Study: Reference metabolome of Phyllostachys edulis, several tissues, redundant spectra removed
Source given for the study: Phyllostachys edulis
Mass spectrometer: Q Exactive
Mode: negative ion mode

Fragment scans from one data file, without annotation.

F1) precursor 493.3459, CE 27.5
- 493.3483 100
- 96.9606 56
- 71.9787 24
- 61.9884 23

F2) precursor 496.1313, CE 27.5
- 433.1341 3
- 137.0246 3
- 61.9884 100

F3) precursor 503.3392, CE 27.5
- 503.3384 100
- 485.3274 3
- 467.3190 2
- 460.3552 1
- 459.3468 7
- 442.3419 2
- 441.3380 24
- 441.2804 2
- 426.3088 2
- 425.3065 18
- 421.2364 3
- 281.2496 3
- 253.2171 6
- 185.0223 22
- 110.9855 9
- 102.0917 1
- 78.9592 6
- 59.0139 6

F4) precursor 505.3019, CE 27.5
- 505.2993 91
- 443.3504 4
- 279.2332 15
- 256.2369 6
- 255.2331 100
- 249.0615 19
- 113.0246 23
- 99.0090 9
- 96.9597 4
- 95.0138 5
- 89.0243 4
- 87.0091 6
- 85.0296 17
- 78.9589 4
- 75.0088 14
- 72.9931 5
- 71.0139 16
- 59.0138 14

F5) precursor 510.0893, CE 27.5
- 451.3305 2
- 448.0966 7
- 447.0936 100
- 327.0511 8
- 286.0439 4
- 285.0407 93
- 284.0329 47
- 256.0384 2
- 151.0037 3
- 133.0296 3
- 120.9966 2
- 61.9884 10
- 59.0137 3

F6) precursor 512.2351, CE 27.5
- 61.9884 100

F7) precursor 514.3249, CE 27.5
- 61.9884 100

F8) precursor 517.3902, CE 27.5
- 59.0139 100

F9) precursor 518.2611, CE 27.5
- 61.9884 100

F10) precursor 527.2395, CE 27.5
- 445.2363 26
- 278.2206 5
- 277.2175 100
- 185.0221 5
- 167.0115 3
- 110.9855 5
- 78.9591 7
- 70.0465 2
- 59.0137 2

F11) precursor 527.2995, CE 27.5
- 362.2665 22
- 305.2498 29
- 255.2344 37
- 157.8163 22
- 125.0968 32
- 96.9600 63
- 59.0139 100

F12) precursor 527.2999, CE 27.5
- 474.4842 69
- 277.2175 93
- 140.8494 61
- 105.8535 70
- 96.9604 90
- 59.0686 58
- 59.0137 100

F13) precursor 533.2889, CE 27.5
- 533.2885 16
- 366.2736 8
- 365.2698 100
- 347.2595 6
- 279.1965 9
- 199.1340 11
- 185.0216 4
- 167.0116 2
- 110.9855 5
- 78.9591 8
- 59.0139 4

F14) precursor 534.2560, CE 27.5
- 61.9884 100

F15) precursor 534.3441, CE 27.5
- 96.9600 4
- 61.9884 100

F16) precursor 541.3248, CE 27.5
- 88.9882 100
- 60.9932 16

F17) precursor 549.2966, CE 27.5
- 96.9602 100
- 79.9575 2

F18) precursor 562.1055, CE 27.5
- 499.1101 11
- 337.0559 6
- 175.0254 2
- 61.9884 100

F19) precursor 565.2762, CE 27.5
- 484.2776 4
- 483.2731 52
- 295.2289 4
- 256.2368 5
- 255.2331 100
- 227.0333 3
- 169.1237 5
- 152.9961 15
- 151.1129 2
- 78.9591 10

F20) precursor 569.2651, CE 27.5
- 117.9288 3
- 116.9287 100
- 99.9259 8
- 75.0088 6
- 59.0138 2

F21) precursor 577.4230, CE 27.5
- 577.4249 43
- 278.2220 6
- 277.2175 100

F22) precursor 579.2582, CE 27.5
- 579.2537 100
- 480.5355 41
- 307.1922 45
- 289.1824 52
- 275.0923 87
- 269.1978 34
- 253.0927 34
- 178.0273 66
- 173.0459 80
- 93.0346 89
- 71.0139 40
- 61.9884 50
- 59.0139 85

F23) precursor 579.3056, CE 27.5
- 279.2235 2
- 278.2207 4
- 277.2174 3
- 61.9883 100

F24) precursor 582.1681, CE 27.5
- 492.1136 3
- 402.0806 2
- 372.0701 2
- 205.0511 2
- 61.9884 100

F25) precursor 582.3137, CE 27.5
- 119.0505 2
- 61.9883 100

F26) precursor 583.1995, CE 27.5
- 583.1976 100
- 492.1564 8
- 475.1538 9
- 255.2320 12
- 236.9264 29
- 196.8950 42
- 180.9005 22
- 179.8923 29
- 178.8847 11
- 171.0066 9
- 152.9960 39
- 116.9287 28
- 115.9209 46
- 99.9258 9
- 96.9601 12
- 82.9613 12
- 80.9652 26
- 78.9591 93

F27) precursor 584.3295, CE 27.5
- 61.9884 100

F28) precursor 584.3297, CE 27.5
- 61.9884 100

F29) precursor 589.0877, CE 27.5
- 243.0668 2
- 96.9602 100
- 79.9574 3
- 61.9884 4
- 59.0139 2

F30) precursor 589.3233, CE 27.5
- 75.0088 100
- 72.9933 2

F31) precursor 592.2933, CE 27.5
- 96.9602 100
- 79.9575 3

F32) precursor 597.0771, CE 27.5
- 461.1469 3
- 435.0933 13
- 337.0928 3
- 315.0725 2
- 281.0672 3
- 195.0664 4
- 165.0558 9
- 153.0196 4
- 152.0116 14
- 150.0325 7
- 137.0246 6
- 109.0296 5
- 108.0218 10
- 96.9602 100
- 93.0346 3
- 87.0087 2
- 79.9575 3
- 71.0138 2

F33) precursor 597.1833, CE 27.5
- 597.1849 16
- 461.1453 7
- 435.0934 6
- 337.0923 5
- 195.0665 7
- 181.0509 5
- 166.0273 3
- 165.0558 16
- 152.0117 5
- 150.0324 14
- 149.0246 4
- 111.0090 3
- 108.0218 5
- 96.9602 100
- 87.0088 5
- 79.9575 3
- 71.0139 3
- 59.0138 3

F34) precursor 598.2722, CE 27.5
- 61.9884 100
- 59.0139 2

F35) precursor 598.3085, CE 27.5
- 61.9884 100

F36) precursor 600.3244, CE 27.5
- 61.9884 100

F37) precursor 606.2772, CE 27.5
- 80.9652 4
- 61.9883 100

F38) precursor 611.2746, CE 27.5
- 96.9602 100
- 79.9573 3
- 78.9591 6

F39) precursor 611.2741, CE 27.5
- 351.0612 3
- 277.2179 3
- 96.9694 19
- 96.9602 100
- 79.9575 4
- 78.9591 12

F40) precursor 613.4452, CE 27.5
- 613.4447 74
- 361.1993 7
- 318.2140 3
- 317.2098 41
- 296.2321 6
- 295.2280 100
- 278.2215 3
- 277.2175 50
- 171.1029 46
- 125.0970 2
- 61.9883 2

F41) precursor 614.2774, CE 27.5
- 96.9602 100
- 79.9574 2

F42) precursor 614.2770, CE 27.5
- 96.9603 100
- 79.9575 3
- 78.9591 5

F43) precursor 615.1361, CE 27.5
- 224.0647 4
- 223.0614 100
- 208.0380 4
- 205.0506 3
- 193.0144 3
- 190.0277 4
- 179.0711 3
- 164.0481 43
- 149.0246 57
- 147.0453 4
- 135.0454 2
- 121.0297 9
- 96.9604 4
- 69.0346 3
- 61.9884 4
- 59.0139 2

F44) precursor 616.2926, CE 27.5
- 96.9602 100
- 79.9575 3

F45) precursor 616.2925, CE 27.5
- 96.9602 100
- 79.9575 3
- 78.9590 2

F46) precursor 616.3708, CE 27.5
- 553.3754 6
- 255.2338 2
- 197.1191 2
- 61.9884 100

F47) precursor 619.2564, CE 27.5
- 619.2562 70
- 587.2303 6
- 534.2233 9
- 533.2197 90
- 532.2120 8
- 519.1985 6
- 518.1961 44
- 503.1708 3
- 501.1945 2
- 474.2064 5
- 473.1982 15
- 460.1871 10
- 459.1828 100
- 430.1819 3
- 416.1638 14
- 415.1564 3
- 401.1416 3

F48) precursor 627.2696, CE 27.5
- 137.0246 3
- 96.9602 100
- 79.9574 5
- 78.9592 3

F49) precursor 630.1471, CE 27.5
- 96.9602 2
- 71.0323 2
- 61.9883 100
- 59.0138 2

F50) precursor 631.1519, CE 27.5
- 433.1351 2
- 316.0763 6
- 315.0724 100
- 153.0196 18
- 152.0117 49
- 109.0299 15
- 108.0218 55
- 96.9602 10
- 85.0297 3
- 71.0137 2

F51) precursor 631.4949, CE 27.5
- 602.6933 2
- 524.1290 3
- 465.8698 3
- 420.8223 2
- 389.7349 2
- 278.2212 7
- 277.2173 100
- 207.1023 3
- 201.1132 3
- 199.0981 4
- 99.9783 2
- 78.9596 3
- 61.9884 3
- 59.0139 3

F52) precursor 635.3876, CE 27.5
- 601.2208 46
- 366.9473 35
- 280.2355 100
- 279.2326 87
- 152.9963 82
- 78.9590 63
- 61.9885 56
- 59.0138 43
- 53.0618 31

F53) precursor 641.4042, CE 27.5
- 641.3973 3
- 532.2920 3
- 332.1926 8
- 331.1892 100
- 309.2076 8
- 262.1184 5
- 254.0770 5
- 223.0952 31
- 222.0874 61
- 221.0795 3
- 211.1342 8
- 209.0793 3
- 193.0847 9
- 165.0168 5
- 141.0922 3
- 125.9935 2
- 71.0139 8

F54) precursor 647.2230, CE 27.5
- 96.9602 100
- 79.9575 3

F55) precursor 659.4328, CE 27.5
- 78.9592 3
- 61.9883 3
- 59.0139 100

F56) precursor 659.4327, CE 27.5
- 61.9884 3
- 59.0139 100

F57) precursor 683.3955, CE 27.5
- 447.2520 28
- 410.9645 11
- 279.2330 42
- 277.2170 100
- 255.2329 49
- 221.0296 10
- 167.0117 14
- 90.9087 10
- 78.9592 18
- 61.9884 70
- 59.0138 13

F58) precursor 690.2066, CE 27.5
- 630.2131 25
- 629.2120 5
- 628.2133 25
- 627.2100 100
- 598.1840 2
- 595.1837 3
- 586.1705 2
- 554.1993 7
- 552.1970 9
- 551.1940 29
- 498.1709 2
- 496.1705 3
- 495.1696 12
- 481.1497 3
- 299.0434 5
- 80.9651 3
- 61.9884 16
- 59.0138 6

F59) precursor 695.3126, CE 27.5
- 695.3123 52
- 78.9591 13
- 61.9883 2
- 59.0139 100

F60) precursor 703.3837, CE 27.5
- 593.9352 80
- 442.9566 73
- 330.8432 65
- 277.2167 73
- 171.1025 72
- 78.9594 73
- 61.9884 100

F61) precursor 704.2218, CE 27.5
- 644.2280 2
- 558.1929 4
- 557.1895 2
- 61.9884 100
- 59.0139 9

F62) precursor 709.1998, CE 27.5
- 401.0721 7
- 384.0646 4
- 383.0621 42
- 340.0754 5
- 339.0723 52
- 316.0758 8
- 315.0724 100
- 177.0195 31
- 153.0196 34
- 152.0117 78
- 148.0533 5
- 135.0090 4
- 109.0298 31
- 108.0219 71
- 96.9603 5
- 85.0296 4
- 71.0139 5
- 61.9884 11

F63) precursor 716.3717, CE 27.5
- 61.9884 100

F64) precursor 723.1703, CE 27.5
- 507.1308 6
- 477.1203 3
- 329.0632 12
- 328.0591 100
- 327.0508 4
- 314.0408 4
- 313.0357 42
- 285.0408 24
- 282.0540 2
- 270.0177 8
- 137.0245 4
- 101.0244 2
- 96.9602 7
- 93.0348 3
- 89.0245 2
- 71.0139 5
- 61.9884 7
- 59.0139 5

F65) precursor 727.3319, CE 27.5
- 727.3346 9
- 683.3981 4
- 605.2039 5
- 415.1478 5
- 397.1357 12
- 293.2128 10
- 163.0404 30
- 145.0294 5
- 122.0331 4
- 121.0297 100
- 119.0505 21
- 117.0344 3
- 101.0247 3
- 96.9601 5
- 83.0142 4
- 71.0140 4
- 61.9883 6
- 59.0138 9

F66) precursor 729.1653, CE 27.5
- 376.0738 8
- 375.0699 100
- 201.0172 37
- 191.0564 3
- 189.0171 11
- 179.0352 21
- 173.0458 2
- 161.0246 4
- 135.0454 19
- 134.0375 10

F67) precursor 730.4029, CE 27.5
- 61.9884 100

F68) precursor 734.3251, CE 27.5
- 61.9884 100

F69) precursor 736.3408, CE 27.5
- 651.3960 4
- 633.3876 7
- 101.0245 2
- 96.9602 4
- 85.0296 2
- 71.0139 4
- 61.9884 100
- 59.0139 6

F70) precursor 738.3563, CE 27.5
- 61.9884 100

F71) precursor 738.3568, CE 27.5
- 61.9884 100

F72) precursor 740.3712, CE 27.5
- 61.9884 100

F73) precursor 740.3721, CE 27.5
- 61.9884 100

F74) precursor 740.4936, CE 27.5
- 61.9884 100
